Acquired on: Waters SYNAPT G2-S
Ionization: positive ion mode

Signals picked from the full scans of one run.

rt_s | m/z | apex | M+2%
1105 | 300.023 | 4.8e2 | -
1105 | 258.966 | 4.5e2 | -
1105 | 385.999 | 3.0e2 | -
1105 | 296.953 | 2.8e2 | -
1105 | 612.180 | 2.8e2 | -
1105 | 438.966 | 2.6e2 | -
1105 | 165.001 | 2.0e2 | -
1105 | 401.952 | 2.0e2 | -
1105 | 393.297 | 1.9e2 | -
1105 | 443.002 | 1.8e2 | -
1106 | 342.989 | 3.8e2 | -
1106 | 360.956 | 3.2e2 | -
1106 | 243.987 | 3.1e2 | -
1106 | 217.103 | 2.9e2 | -
1106 | 280.096 | 1.8e2 | -
1106 | 209.152 | 1.8e2 | -
1106 | 413.270 | 1.6e2 | -
1106 | 141.051 | 1.5e2 | -
1108 | 711.207 | 3.7e2 | -
1108 | 752.231 | 3.2e2 | -
1108 | 422.933 | 2.4e2 | -
1108 | 358.958 | 2.3e2 | -
1108 | 243.990 | 2.3e2 | -
1108 | 688.196 | 1.9e2 | -
1108 | 780.146 | 1.7e2 | -
1108 | 640.938 | 1.5e2 | -
1109 | 216.941 | 1.9e2 | -
1110 | 302.021 | 3.7e2 | -
1110 | 551.629 | 2.6e2 | -
1110 | 255.980 | 2.4e2 | -
1111 | 687.199 | 3.3e2 | -
1111 | 710.192 | 2.7e2 | -
1111 | 172.943 | 2.6e2 | -
1111 | 694.183 | 2.0e2 | -
1111 | 174.090 | 1.5e2 | -
1112 | 161.043 | 2.1e2 | -
1112 | 127.025 | 1.7e2 | -
1112 | 129.139 | 1.5e2 | -
1112 | 498.947 | 1.5e2 | -
1113 | 541.984 | 3.3e2 | -
